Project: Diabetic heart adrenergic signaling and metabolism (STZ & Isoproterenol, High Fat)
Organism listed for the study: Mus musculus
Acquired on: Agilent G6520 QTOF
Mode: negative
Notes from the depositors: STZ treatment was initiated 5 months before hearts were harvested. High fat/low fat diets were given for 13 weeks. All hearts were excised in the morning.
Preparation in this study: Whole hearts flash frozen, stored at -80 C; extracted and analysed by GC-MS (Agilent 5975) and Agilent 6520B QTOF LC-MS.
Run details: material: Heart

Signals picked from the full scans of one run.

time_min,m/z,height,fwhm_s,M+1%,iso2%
12.26,347.091,8.9e2,26,-,-
12.26,1017.957,6.3e2,9,-,-
12.27,635.210,1.4e3,79,-,-
12.29,93.036,7.3e2,17,-,-
12.29,449.292,6.5e2,13,-,-
12.29,164.837,6.3e2,24,-,-
12.31,515.280,9.9e2,32,-,-
12.31,501.264,8.3e2,25,-,-
12.32,329.096,6.8e2,25,-,-
12.32,339.035,6.7e2,52,-,-
12.32,176.900,6.6e2,20,-,-
12.34,174.957,6.6e2,8,-,-
12.37,176.896,1.2e3,25,-,-
12.37,199.805,1.0e3,66,-,-
12.37,208.071,6.2e2,97,-,-
12.39,233.924,1.1e3,29,-,-
12.39,347.093,6.8e2,5,-,-
12.41,371.118,6.2e2,12,-,-
12.42,160.842,1.6e3,167,-,-
12.42,407.279,1.0e3,34,-,-
12.42,138.940,7.8e2,56,-,-
12.44,132.869,8.4e2,28,-,-
12.44,285.099,6.8e2,10,-,-
12.46,223.049,6.9e2,13,-,-
12.46,488.280,6.7e2,14,-,-
12.46,292.891,6.4e2,14,-,-
12.46,198.895,6.3e2,30,-,-
12.49,339.034,8.3e2,30,-,-
12.49,192.071,6.1e2,22,-,-
12.51,234.923,1.0e3,21,-,-
12.51,297.082,9.3e2,29,-,-
12.51,1122.013,7.7e2,9,-,-
12.52,288.908,1.3e3,18,-,-
12.52,637.210,6.1e2,9,-,-
12.54,416.269,6.6e2,48,-,-
12.56,233.046,7.5e2,9,-,-
12.57,195.906,8.6e2,33,-,-
12.57,276.051,7.8e2,66,-,-
12.57,275.104,7.3e2,14,-,-
12.57,519.111,6.9e2,25,50,-
12.57,263.006,6.0e2,6,-,-
12.61,274.055,1.4e3,15,-,-
12.61,472.251,7.8e2,88,-,-
12.62,513.296,6.7e2,16,-,-
12.64,329.094,6.6e2,27,-,-
12.66,214.915,7.9e2,9,-,-
12.67,427.130,1.3e3,12,-,-
12.67,248.974,9.2e2,43,-,-
12.67,276.048,6.8e2,16,-,-
12.67,513.290,6.0e2,22,-,-
12.69,249.040,1.1e3,8,-,-
12.71,176.983,9.9e2,56,-,-
12.71,529.288,6.0e2,38,-,-
12.72,391.287,7.7e2,8,-,-
12.76,449.289,7.7e2,28,-,-
12.76,434.302,6.0e2,8,-,-
12.77,272.883,1.1e3,24,-,-
12.77,172.833,6.2e2,11,-,-
12.79,449.283,6.9e2,11,-,-
12.81,673.366,6.9e2,35,-,-
12.81,170.834,6.8e2,102,-,-
12.81,275.105,6.2e2,11,-,-
12.82,444.242,6.0e2,9,-,-
12.85,459.304,6.2e2,9,-,-
12.85,263.005,6.0e2,15,-,-
12.89,233.926,1.5e3,24,-,-
12.89,249.037,1.2e3,23,-,-
12.89,204.914,7.8e2,24,-,-
12.90,223.047,1.3e3,13,-,-
12.90,447.274,9.7e2,89,-,-
12.90,347.088,6.5e2,11,-,-
12.90,473.274,6.1e2,8,-,-
12.92,327.025,1.1e3,79,-,-
12.92,176.897,1.0e3,10,-,-
12.92,271.099,6.0e2,34,-,-
12.95,473.281,7.7e2,6,-,-
12.95,1017.962,6.4e2,68,-,-
12.97,214.916,6.2e2,12,-,-
12.99,233.044,7.5e2,23,-,-
12.99,635.357,6.2e2,47,-,-
13.00,432.266,7.1e2,95,-,-
13.00,287.911,6.3e2,11,-,-
13.02,174.956,9.5e2,44,-,-
13.02,488.277,7.5e2,13,-,-
13.04,272.886,1.1e3,15,-,-
13.04,515.281,9.5e2,27,-,-
13.04,421.227,9.4e2,71,-,-
13.04,503.272,9.3e2,40,-,-
13.04,211.080,7.4e2,36,-,-
13.04,120.038,6.8e2,82,-,-
13.07,339.035,7.8e2,86,-,-
13.12,248.973,9.3e2,25,-,-
13.12,257.926,6.0e2,47,-,-
13.14,272.883,1.1e3,13,-,-
13.15,405.160,1.0e3,46,-,-
13.15,214.913,8.7e2,15,-,-
13.15,434.298,6.3e2,32,-,-
13.17,176.982,6.1e2,12,-,-
13.20,517.280,6.1e2,28,-,-
13.22,310.905,8.0e2,7,-,-
